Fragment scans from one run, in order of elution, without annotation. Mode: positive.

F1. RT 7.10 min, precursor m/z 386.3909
(99.0834, 10);
(119.0894, 8);
(193.1201, 9);
(324.3526, 12);
(350.3770, 16);
(352.3701, 7);
(368.3879, 98);
(369.3890, 39);
(370.3986, 7);
(386.3964, 100)

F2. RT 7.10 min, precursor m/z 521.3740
(133.0851, 20);
(177.1091, 18);
(276.1516, 8);
(285.2777, 11);
(512.8713, 100);
(513.3748, 72);
(513.8739, 25);
(515.3456, 33);
(515.8506, 11);
(519.3311, 9)

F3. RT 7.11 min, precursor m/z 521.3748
(133.0847, 13);
(177.1121, 8);
(285.2782, 7);
(414.7600, 9);
(512.8702, 100);
(513.3726, 58);
(513.8725, 11);
(514.3727, 9);
(515.3465, 40);
(515.8513, 10)

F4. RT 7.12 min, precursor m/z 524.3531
(133.0846, 18);
(512.8712, 48);
(513.3734, 61);
(513.8730, 25);
(515.3477, 39);
(515.8518, 20);
(516.3538, 13);
(521.3846, 100);
(521.8856, 84);
(522.3879, 45)

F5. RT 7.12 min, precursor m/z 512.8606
(133.0860, 59);
(177.0901, 100);
(285.2777, 35);
(297.2363, 32);
(307.2772, 39);
(504.3538, 72);
(504.8687, 48);
(509.8365, 52);
(510.3393, 51);
(511.3508, 36)

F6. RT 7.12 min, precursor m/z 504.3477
(177.1118, 6);
(395.2234, 5);
(493.3350, 34);
(493.8356, 26);
(494.3398, 10);
(494.8370, 6);
(501.3235, 8);
(501.3602, 7);
(501.8480, 100);
(502.3483, 39)

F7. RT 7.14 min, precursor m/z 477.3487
(133.0855, 17);
(362.2189, 10);
(362.7253, 6);
(370.7333, 9);
(468.8445, 100);
(469.3441, 52);
(469.8474, 16);
(470.3471, 8);
(471.3219, 45);
(471.8246, 23)

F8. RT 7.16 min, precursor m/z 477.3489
(133.0844, 17);
(177.1101, 9);
(285.2736, 8);
(371.7409, 9);
(373.2103, 9);
(468.8424, 100);
(469.3434, 39);
(469.8458, 17);
(471.3198, 49);
(471.8211, 17)

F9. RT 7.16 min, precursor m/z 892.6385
(133.0846, 61);
(285.2811, 18);
(311.2862, 16);
(329.3025, 15);
(395.3634, 16);
(398.2364, 17);
(875.6279, 100);
(876.6287, 37);
(877.6334, 16);
(878.6264, 16)

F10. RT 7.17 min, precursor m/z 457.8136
(133.0842, 29);
(340.2079, 15);
(351.2024, 17);
(446.8311, 79);
(447.3313, 56);
(447.8344, 26);
(449.3077, 100);
(449.8096, 46);
(455.3440, 70);
(455.8467, 16)

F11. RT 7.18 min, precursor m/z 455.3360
(133.0839, 14);
(177.1135, 11);
(351.7031, 9);
(438.3239, 11);
(446.8307, 100);
(447.3326, 35);
(447.8280, 15);
(449.3089, 56);
(449.8078, 27);
(450.3136, 9)

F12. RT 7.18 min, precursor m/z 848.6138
(133.0858, 21);
(177.1114, 18);
(221.1377, 31);
(241.2450, 11);
(285.2779, 25);
(329.3029, 30);
(441.2740, 14);
(831.6021, 100);
(832.6093, 47);
(833.6036, 15)

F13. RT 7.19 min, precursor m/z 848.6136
(133.0862, 36);
(177.1108, 19);
(221.1380, 11);
(285.2758, 24);
(309.1866, 16);
(329.3026, 26);
(353.2164, 15);
(397.2398, 12);
(831.6042, 100);
(832.6063, 29)

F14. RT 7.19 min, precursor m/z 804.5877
(133.0855, 27);
(177.1130, 35);
(265.1626, 24);
(283.2625, 18);
(285.2761, 20);
(591.3535, 17);
(787.5764, 100);
(788.5810, 45);
(789.5881, 19);
(802.5753, 15)

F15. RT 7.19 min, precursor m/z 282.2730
(111.1171, 19);
(121.0982, 14);
(125.0968, 14);
(135.1164, 19);
(139.1117, 15);
(149.1334, 15);
(247.2409, 100);
(248.2423, 16);
(265.2518, 60);
(266.2558, 22)

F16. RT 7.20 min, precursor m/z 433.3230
(199.1258, 16);
(221.1399, 23);
(254.1419, 14);
(318.1928, 26);
(329.1849, 22);
(412.3684, 13);
(424.8179, 71);
(425.3165, 31);
(425.8255, 18);
(427.2947, 100)

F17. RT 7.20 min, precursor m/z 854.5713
(105.0316, 18);
(111.0450, 19);
(115.0755, 55);
(177.0902, 100);
(315.1771, 33);
(377.1943, 36);
(515.2822, 33);
(837.4175, 19);
(850.6313, 45);
(851.6363, 23)

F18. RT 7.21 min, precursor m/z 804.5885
(117.0913, 12);
(133.0843, 42);
(177.1104, 14);
(197.2247, 12);
(285.2780, 15);
(309.1900, 17);
(329.3002, 15);
(485.2946, 14);
(787.5764, 100);
(788.5819, 40)

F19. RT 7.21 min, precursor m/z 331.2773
(95.0841, 16);
(105.0313, 19);
(109.1012, 10);
(149.0588, 72);
(150.0631, 17);
(239.2355, 46);
(240.2387, 14);
(257.2426, 13);
(313.2734, 100);
(314.2751, 17)

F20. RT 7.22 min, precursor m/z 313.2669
(95.0861, 8);
(105.0341, 23);
(107.0506, 8);
(146.0714, 11);
(149.0592, 100);
(177.0890, 8);
(203.1295, 8);
(206.2041, 8);
(237.1114, 9);
(311.1609, 29)

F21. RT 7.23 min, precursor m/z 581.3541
(177.1092, 68);
(179.0656, 70);
(282.2779, 81);
(304.2589, 62);
(371.2356, 100);
(394.3206, 60);
(483.3651, 64);
(484.3721, 83);
(558.4748, 60);
(579.3857, 60)

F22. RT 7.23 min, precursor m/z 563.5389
(95.0848, 8);
(111.0785, 8);
(247.2357, 14);
(266.2525, 9);
(273.1671, 12);
(282.2776, 100);
(283.2818, 34);
(327.2554, 10);
(561.3304, 7);
(561.3813, 9)

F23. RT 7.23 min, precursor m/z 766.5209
(283.2630, 18);
(286.2748, 21);
(295.1936, 18);
(365.1377, 15);
(483.3449, 16);
(746.5533, 22);
(762.5787, 100);
(763.5188, 17);
(763.5841, 51);
(764.9883, 17)

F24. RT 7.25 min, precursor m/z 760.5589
(221.1374, 60);
(329.2983, 64);
(350.8751, 37);
(417.3114, 42);
(497.3922, 44);
(699.5247, 43);
(743.5490, 100);
(744.5551, 81);
(757.4529, 44);
(758.4825, 37)

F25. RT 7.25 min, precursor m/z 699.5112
(133.0856, 42);
(177.0913, 51);
(177.1091, 34);
(221.1385, 33);
(283.2622, 43);
(285.2767, 38);
(329.3032, 56);
(343.1648, 23);
(377.1961, 28);
(699.5205, 100)

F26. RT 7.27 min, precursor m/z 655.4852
(133.0852, 100);
(177.1115, 48);
(178.1130, 24);
(221.1382, 47);
(241.2535, 32);
(283.2584, 30);
(285.2765, 92);
(309.1878, 28);
(329.3038, 33);
(459.2776, 41)

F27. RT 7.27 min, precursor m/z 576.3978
(111.0426, 50);
(129.0553, 29);
(273.1676, 86);
(341.2682, 100);
(342.2715, 28);
(401.2143, 72);
(415.2343, 43);
(541.3709, 53);
(559.3827, 72);
(560.3839, 36)

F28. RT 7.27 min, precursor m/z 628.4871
(133.0847, 20);
(177.1121, 12);
(221.1398, 11);
(265.1617, 9);
(285.2779, 19);
(329.3024, 14);
(415.2544, 13);
(611.4706, 100);
(612.4771, 38);
(613.4785, 10)

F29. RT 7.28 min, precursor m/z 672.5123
(133.0850, 29);
(163.0744, 13);
(177.1126, 16);
(283.2621, 42);
(285.2793, 19);
(329.3047, 13);
(459.2802, 15);
(655.4999, 100);
(656.5005, 53);
(657.5032, 14)

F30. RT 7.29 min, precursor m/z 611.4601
(127.1484, 28);
(133.0853, 100);
(177.1111, 70);
(197.2236, 30);
(221.1402, 35);
(265.1640, 34);
(285.2781, 100);
(329.3079, 73);
(371.2272, 28);
(415.2516, 68)

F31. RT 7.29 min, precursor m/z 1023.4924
(183.0974, 33);
(201.1148, 30);
(202.1167, 33);
(255.1578, 30);
(423.1931, 36);
(465.2127, 34);
(569.2540, 30);
(1018.5607, 31);
(1019.5644, 100);
(1020.5590, 39)

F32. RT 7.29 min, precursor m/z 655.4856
(133.0846, 11);
(265.1673, 11);
(283.2627, 100);
(284.2639, 17);
(643.9565, 10);
(644.9393, 11);
(646.4197, 21);
(652.4518, 13);
(652.9578, 16);
(653.4560, 16)

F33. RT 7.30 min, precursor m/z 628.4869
(133.0855, 15);
(177.1111, 16);
(221.1374, 10);
(283.2612, 21);
(285.2754, 13);
(329.3046, 9);
(415.2507, 15);
(611.4709, 100);
(612.4767, 41);
(613.4729, 11)

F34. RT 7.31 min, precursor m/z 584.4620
(133.0859, 8);
(177.1115, 13);
(221.1371, 8);
(285.2778, 13);
(329.3034, 12);
(371.2259, 16);
(567.4453, 100);
(568.4495, 43);
(569.4494, 8);
(581.3660, 10)

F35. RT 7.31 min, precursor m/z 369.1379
(105.0317, 100);
(106.0369, 19);
(123.0437, 27);
(160.9912, 16);
(177.0887, 54);
(183.1000, 12);
(257.0686, 24);
(263.0572, 13);
(275.0818, 24);
(361.0956, 22)

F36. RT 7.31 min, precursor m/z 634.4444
(265.1700, 25);
(283.2625, 100);
(284.2633, 38);
(285.2679, 18);
(624.3961, 30);
(624.4346, 20);
(624.9246, 20);
(630.9332, 25);
(632.4095, 16);
(632.9201, 34)

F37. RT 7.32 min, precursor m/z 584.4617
(133.0848, 18);
(177.1098, 11);
(221.1378, 10);
(285.2782, 17);
(329.3022, 12);
(371.2259, 15);
(567.4458, 100);
(568.4470, 44);
(581.3644, 32);
(582.3664, 33)

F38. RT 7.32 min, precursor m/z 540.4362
(133.0854, 13);
(177.1123, 8);
(221.1358, 6);
(285.2773, 9);
(327.1997, 18);
(328.2032, 3);
(329.3043, 9);
(523.4196, 100);
(524.4221, 29);
(525.4255, 6)

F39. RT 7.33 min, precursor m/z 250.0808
(105.0325, 7);
(169.0663, 7);
(176.0608, 16);
(177.0687, 10);
(202.0651, 10);
(203.0705, 26);
(204.0791, 26);
(205.0860, 6);
(232.0740, 100);
(233.0777, 21)

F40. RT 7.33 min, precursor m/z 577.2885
(111.0429, 35);
(201.1086, 19);
(273.1688, 79);
(274.1704, 22);
(341.2676, 100);
(342.2734, 33);
(401.2154, 63);
(402.2171, 17);
(541.3697, 44);
(559.3829, 40)

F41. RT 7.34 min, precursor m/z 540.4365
(133.0857, 8);
(177.1113, 9);
(221.1378, 5);
(285.2776, 8);
(327.2004, 17);
(328.2041, 3);
(329.3024, 7);
(523.4199, 100);
(524.4237, 23);
(525.4252, 7)

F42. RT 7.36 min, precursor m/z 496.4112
(133.0855, 12);
(177.1111, 10);
(221.1372, 3);
(283.1740, 18);
(284.1772, 3);
(285.2769, 9);
(329.3027, 3);
(479.3932, 100);
(480.3971, 20);
(481.3990, 5)

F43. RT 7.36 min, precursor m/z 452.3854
(133.0854, 12);
(177.1119, 8);
(239.1477, 32);
(240.1516, 4);
(285.2779, 6);
(329.3035, 4);
(413.3773, 7);
(435.3683, 100);
(436.3709, 22);
(437.3712, 4)

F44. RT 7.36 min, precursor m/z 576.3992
(111.0450, 18);
(201.1124, 15);
(273.1689, 62);
(341.2683, 100);
(342.2715, 20);
(401.2177, 48);
(402.2202, 18);
(541.3723, 40);
(559.3835, 36);
(560.3845, 18)

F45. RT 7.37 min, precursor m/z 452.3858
(133.0854, 17);
(177.1116, 8);
(221.1383, 3);
(239.1483, 21);
(240.1510, 3);
(285.2778, 7);
(329.3037, 4);
(435.3672, 100);
(436.3709, 24);
(437.3748, 4)

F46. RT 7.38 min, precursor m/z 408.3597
(133.0851, 18);
(177.1116, 7);
(195.1225, 40);
(196.1270, 4);
(197.2255, 3);
(251.0462, 23);
(285.2771, 4);
(391.3404, 100);
(392.3446, 29);
(393.3472, 5)

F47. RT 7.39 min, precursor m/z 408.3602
(133.0858, 15);
(175.0146, 3);
(177.1114, 6);
(195.1226, 25);
(251.0465, 60);
(252.0487, 8);
(285.2784, 4);
(391.3412, 100);
(392.3447, 26);
(393.3479, 3)

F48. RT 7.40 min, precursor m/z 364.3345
(133.0857, 30);
(134.0863, 3);
(151.0960, 100);
(152.0994, 6);
(197.2253, 4);
(198.2286, 3);
(241.2501, 4);
(285.2769, 8);
(347.3136, 93);
(348.3183, 16)

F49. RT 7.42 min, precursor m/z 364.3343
(105.0273, 11);
(133.0840, 16);
(151.0971, 100);
(162.9709, 10);
(164.0845, 10);
(233.0814, 11);
(241.2388, 12);
(243.0967, 33);
(329.2756, 10);
(347.3131, 30)

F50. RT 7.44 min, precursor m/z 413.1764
(227.1275, 10);
(252.0485, 6);
(253.0489, 7);
(254.0561, 4);
(273.0278, 100);
(274.0299, 18);
(291.0355, 5);
(394.3549, 4);
(395.3747, 5);
(411.3625, 5)

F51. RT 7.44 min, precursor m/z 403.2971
(101.0583, 9);
(109.0627, 10);
(151.1502, 9);
(171.1370, 100);
(172.1391, 10);
(301.3086, 9);
(382.4034, 15);
(384.3410, 9);
(384.4167, 12);
(400.4099, 12)

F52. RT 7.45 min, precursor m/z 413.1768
(171.0650, 3);
(227.1245, 5);
(252.0474, 5);
(253.0517, 3);
(254.0550, 3);
(273.0282, 100);
(274.0326, 11);
(291.0367, 9);
(397.3446, 2);
(411.3082, 3)

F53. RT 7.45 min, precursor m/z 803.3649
(251.0455, 21);
(252.0504, 8);
(273.0262, 8);
(391.2036, 5);
(392.2058, 6);
(413.1842, 100);
(414.1883, 27);
(415.1856, 3);
(431.1945, 3)

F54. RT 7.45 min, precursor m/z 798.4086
(251.0466, 100);
(252.0495, 13);
(391.2029, 34);
(392.2046, 9);
(413.1841, 12)

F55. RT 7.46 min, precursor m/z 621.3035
(105.0335, 71);
(109.1010, 27);
(177.0923, 97);
(177.1146, 26);
(233.0768, 74);
(309.2798, 74);
(377.2019, 26);
(379.2063, 30);
(417.1883, 100);
(418.1838, 49)

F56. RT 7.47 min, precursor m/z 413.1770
(171.0668, 5);
(175.1104, 3);
(227.1284, 5);
(251.0462, 3);
(252.0504, 8);
(253.0522, 4);
(254.0530, 3);
(273.0271, 100);
(274.0314, 18);
(291.0397, 7)

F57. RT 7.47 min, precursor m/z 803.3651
(251.0460, 16);
(252.0499, 9);
(273.0286, 4);
(391.2026, 4);
(392.2065, 4);
(413.1842, 100);
(414.1874, 27);
(415.1900, 3);
(431.1968, 3)

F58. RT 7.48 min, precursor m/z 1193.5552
(273.0278, 41);
(274.0310, 5);
(413.1849, 100);
(414.1886, 22);
(415.1910, 4);
(431.1951, 2);
(803.3805, 67);
(804.3841, 28);
(805.3881, 7)

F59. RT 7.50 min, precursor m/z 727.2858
(177.0910, 3);
(191.1048, 4);
(251.0467, 3);
(335.2191, 5);
(337.1039, 100);
(337.2341, 33);
(338.1069, 26);
(338.2385, 5);
(339.1088, 4);
(413.1848, 7)

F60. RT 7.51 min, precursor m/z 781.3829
(153.0683, 3);
(233.0362, 4);
(251.0463, 100);
(252.0482, 13);
(269.0583, 2);
(391.2023, 21);
(392.2063, 8);
(393.2079, 2)

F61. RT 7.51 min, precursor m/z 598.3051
(177.0899, 96);
(178.0926, 11);
(201.1120, 21);
(328.1872, 9);
(377.1945, 100);
(378.1987, 21);
(401.2179, 8);
(405.2387, 9);
(595.3793, 98);
(596.3836, 74)

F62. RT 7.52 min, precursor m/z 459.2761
(145.1220, 94);
(175.0154, 21);
(263.0651, 16);
(319.1299, 100);
(320.1343, 23);
(321.1326, 8);
(415.1923, 11);
(440.3787, 11);
(457.2562, 14);
(457.3155, 10)

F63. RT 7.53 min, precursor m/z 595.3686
(105.0362, 30);
(107.0836, 25);
(111.0413, 35);
(173.1401, 16);
(177.0939, 19);
(251.0471, 15);
(281.2079, 15);
(302.7115, 17);
(377.1946, 100);
(498.3772, 19)

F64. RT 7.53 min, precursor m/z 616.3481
(105.0333, 23);
(111.0435, 11);
(123.0440, 9);
(177.0912, 43);
(183.1013, 10);
(377.1955, 100);
(378.1984, 28);
(405.2362, 10);
(477.3006, 9);
(599.3375, 21)

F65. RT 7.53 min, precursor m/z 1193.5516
(177.0908, 13);
(201.1103, 10);
(273.0283, 51);
(274.0325, 15);
(377.1935, 10);
(413.1840, 100);
(414.1858, 36);
(803.3784, 67);
(804.3864, 48);
(805.3837, 11)

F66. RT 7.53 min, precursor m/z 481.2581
(94.0639, 41);
(135.1154, 28);
(139.0750, 33);
(166.0898, 38);
(341.1116, 48);
(346.2947, 29);
(350.2424, 29);
(436.3722, 34);
(466.3872, 100);
(479.3662, 35)

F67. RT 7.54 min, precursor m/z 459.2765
(99.0439, 7);
(145.1210, 67);
(175.0144, 35);
(201.0330, 9);
(319.1294, 100);
(320.1332, 12);
(427.3524, 9);
(441.3707, 8);
(457.2589, 13);
(457.3467, 15)

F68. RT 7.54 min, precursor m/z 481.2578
(105.0748, 33);
(161.0964, 30);
(187.1415, 31);
(309.2764, 100);
(341.1122, 92);
(375.2302, 33);
(463.3616, 34);
(465.3524, 55);
(466.3885, 50);
(467.3454, 34)

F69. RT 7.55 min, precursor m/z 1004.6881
(93.0742, 4);
(121.1014, 4);
(177.1659, 4);
(309.2769, 100);
(310.2825, 19);
(311.2863, 5);
(603.3032, 4);
(604.3051, 5);
(988.6703, 4);
(1002.6158, 5)

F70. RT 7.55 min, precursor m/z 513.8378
(211.1324, 17);
(309.2770, 100);
(499.2289, 14);
(502.8532, 40);
(505.3342, 37);
(505.8376, 19);
(511.3014, 26);
(511.3677, 36);
(511.8742, 27);
(513.8455, 53)

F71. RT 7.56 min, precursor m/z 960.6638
(101.1023, 3);
(107.0856, 3);
(151.1112, 4);
(309.2778, 100);
(310.2791, 32);
(311.2817, 6);
(481.2660, 4);
(683.3790, 4);
(943.6616, 8);
(944.6603, 4)

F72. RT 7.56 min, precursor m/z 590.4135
(111.0425, 37);
(215.1277, 27);
(301.2000, 55);
(341.2675, 100);
(342.2728, 27);
(429.2482, 66);
(555.3871, 83);
(556.3906, 42);
(573.3967, 96);
(574.4001, 52)

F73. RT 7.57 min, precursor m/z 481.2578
(113.0886, 30);
(149.0603, 31);
(221.1318, 34);
(309.2813, 100);
(341.1096, 60);
(371.0439, 30);
(416.2218, 34);
(427.3158, 41);
(464.3885, 31);
(479.3369, 60)

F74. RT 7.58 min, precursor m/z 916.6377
(109.1030, 5);
(309.2784, 100);
(310.2798, 20);
(321.9307, 6);
(565.9577, 5);
(657.9777, 4);
(677.9773, 13);
(789.9896, 14);
(899.6241, 12);
(900.6315, 4)

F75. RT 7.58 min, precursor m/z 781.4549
(251.0440, 100);
(252.0482, 22);
(337.1003, 14);
(365.1306, 12);
(391.2059, 33);
(392.2086, 10);
(395.2799, 17);
(655.3250, 24);
(656.3430, 11);
(779.4199, 10)

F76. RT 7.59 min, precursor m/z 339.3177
(102.0702, 8);
(136.1214, 6);
(139.1110, 7);
(163.0750, 10);
(241.1913, 6);
(255.2796, 7);
(303.3055, 10);
(322.3102, 6);
(330.6877, 6);
(337.1039, 100)

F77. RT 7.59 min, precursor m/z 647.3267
(107.0856, 18);
(243.1156, 25);
(261.1083, 100);
(337.1039, 61);
(338.1189, 18);
(376.2435, 16);
(527.3907, 38);
(543.3896, 17);
(645.3975, 17);
(645.4229, 33)

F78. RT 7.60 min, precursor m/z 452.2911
(101.0595, 4);
(105.0334, 16);
(123.0446, 3);
(129.0534, 11);
(177.0904, 100);
(178.0936, 17);
(313.2345, 9);
(413.1841, 6);
(414.1890, 3);
(435.2703, 5)

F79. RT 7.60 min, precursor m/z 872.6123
(95.0833, 5);
(123.1181, 4);
(177.1064, 3);
(309.2766, 100);
(310.2806, 25);
(311.2843, 4);
(441.2714, 4);
(457.2457, 4);
(855.6012, 8);
(856.5994, 7)

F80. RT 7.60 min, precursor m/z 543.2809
(135.0795, 40);
(145.1229, 30);
(191.1058, 31);
(199.1678, 39);
(200.1737, 38);
(215.1349, 44);
(313.2737, 38);
(527.3713, 100);
(528.3788, 52);
(541.3950, 40)

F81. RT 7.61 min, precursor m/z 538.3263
(105.0331, 11);
(177.0895, 60);
(178.0924, 13);
(199.1676, 100);
(200.1731, 8);
(201.1734, 6);
(309.2759, 7);
(377.1940, 13);
(378.1962, 7);
(399.2720, 16)

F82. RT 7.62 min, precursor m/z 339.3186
(95.0857, 12);
(121.0996, 9);
(135.1152, 10);
(149.1343, 10);
(153.1278, 11);
(191.1763, 13);
(209.1870, 13);
(303.3010, 23);
(321.3140, 20);
(337.1028, 100)

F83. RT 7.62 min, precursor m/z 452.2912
(105.0326, 19);
(111.0437, 4);
(123.0415, 4);
(129.0545, 9);
(175.0150, 7);
(177.0904, 100);
(178.0932, 12);
(313.2370, 9);
(413.1844, 20);
(414.1875, 4)

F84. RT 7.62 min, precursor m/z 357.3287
(105.0329, 37);
(135.1151, 27);
(139.1107, 20);
(153.1262, 23);
(163.0744, 100);
(163.1474, 19);
(227.1999, 18);
(303.3018, 28);
(321.3141, 54);
(355.2826, 17)

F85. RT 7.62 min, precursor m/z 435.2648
(105.0323, 34);
(177.0893, 100);
(178.0898, 25);
(252.0496, 15);
(295.1629, 18);
(313.2383, 20);
(314.2413, 16);
(372.2033, 20);
(395.2738, 22);
(433.3236, 22)

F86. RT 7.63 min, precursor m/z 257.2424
(103.0742, 100);
(109.0998, 39);
(117.0905, 48);
(125.0952, 38);
(131.1076, 45);
(159.1366, 39);
(173.1524, 32);
(187.1693, 42);
(215.1980, 39);
(219.2087, 33)

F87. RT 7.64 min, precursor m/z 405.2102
(152.0620, 7);
(153.0666, 3);
(175.0126, 3);
(215.0302, 3);
(233.0354, 3);
(251.0461, 100);
(252.0497, 10);
(269.0579, 3);
(365.1312, 3);
(386.2894, 2)

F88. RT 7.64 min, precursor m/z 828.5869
(173.1526, 70);
(232.1988, 17);
(251.0474, 13);
(309.2795, 100);
(310.2805, 26);
(425.3486, 14);
(427.1964, 16);
(811.5836, 15);
(825.4735, 15);
(825.9598, 21)

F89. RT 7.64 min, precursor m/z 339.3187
(109.0995, 3);
(139.1109, 5);
(191.1826, 4);
(239.2356, 9);
(257.2454, 30);
(258.2478, 4);
(275.2584, 3);
(303.2313, 4);
(331.2132, 3);
(337.1026, 100)

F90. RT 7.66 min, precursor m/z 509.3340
(151.1956, 27);
(177.1456, 100);
(178.1497, 28);
(187.2032, 25);
(283.2625, 39);
(471.4894, 26);
(494.5669, 32);
(506.5017, 32);
(507.4940, 47);
(507.5207, 39)

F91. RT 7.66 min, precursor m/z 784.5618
(309.2924, 4);
(309.3758, 39);
(310.3804, 16);
(311.3841, 4);
(377.4163, 3);
(509.4341, 4);
(767.7888, 7);
(768.7841, 4);
(781.7184, 100);
(782.7186, 55)

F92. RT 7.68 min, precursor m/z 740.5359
(177.2235, 22);
(227.2747, 25);
(251.2008, 24);
(337.3188, 100);
(338.3225, 20);
(377.4427, 21);
(469.4902, 26);
(723.9811, 55);
(724.9828, 53);
(725.9852, 29)

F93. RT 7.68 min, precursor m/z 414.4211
(121.1494, 9);
(187.1480, 16);
(191.2303, 12);
(201.2328, 10);
(266.3299, 9);
(371.4584, 9);
(395.6627, 10);
(396.6695, 100);
(397.6758, 53);
(398.6830, 13)

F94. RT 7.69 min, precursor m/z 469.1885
(105.0995, 75);
(177.2025, 100);
(257.2282, 19);
(275.2528, 28);
(379.3411, 32);
(427.4699, 49);
(428.4771, 27);
(449.6679, 71);
(450.6720, 47);
(466.7047, 78)

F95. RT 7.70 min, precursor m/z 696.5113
(133.1695, 25);
(177.2009, 22);
(221.2814, 22);
(317.9017, 17);
(327.3572, 16);
(365.3643, 23);
(679.9235, 100);
(680.9355, 39);
(681.9499, 18);
(693.8912, 23)

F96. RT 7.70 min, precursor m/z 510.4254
(105.0969, 29);
(133.1688, 17);
(177.2030, 32);
(239.2966, 25);
(245.2941, 15);
(266.3103, 19);
(283.3509, 18);
(322.4018, 33);
(493.7195, 100);
(494.7262, 16)

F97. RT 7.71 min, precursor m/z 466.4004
(133.1273, 34);
(151.1457, 11);
(177.1482, 10);
(177.1646, 12);
(239.2236, 38);
(273.1069, 10);
(427.3357, 26);
(428.3408, 9);
(449.5245, 100);
(450.5271, 41)

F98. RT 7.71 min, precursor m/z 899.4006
(105.0663, 25);
(123.0841, 8);
(177.1464, 100);
(178.1489, 18);
(255.2389, 8);
(377.3156, 66);
(378.3181, 18);
(577.4831, 42);
(578.4914, 17);
(777.6555, 14)

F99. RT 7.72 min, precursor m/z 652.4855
(227.1930, 6);
(309.3750, 100);
(310.3806, 28);
(337.2109, 41);
(338.2126, 8);
(371.3512, 9);
(397.3464, 7);
(635.6724, 30);
(636.6803, 10);
(637.6194, 9)

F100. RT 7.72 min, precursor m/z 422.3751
(133.1255, 9);
(177.1690, 15);
(195.1827, 51);
(196.1859, 13);
(222.1820, 8);
(251.1245, 58);
(252.1283, 8);
(405.4841, 100);
(406.4871, 36);
(407.4863, 6)

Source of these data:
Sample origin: Homo sapiens
Acquired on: maXis
Preparation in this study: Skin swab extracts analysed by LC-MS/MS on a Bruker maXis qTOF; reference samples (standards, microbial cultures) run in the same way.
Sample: material: skin swab
Project: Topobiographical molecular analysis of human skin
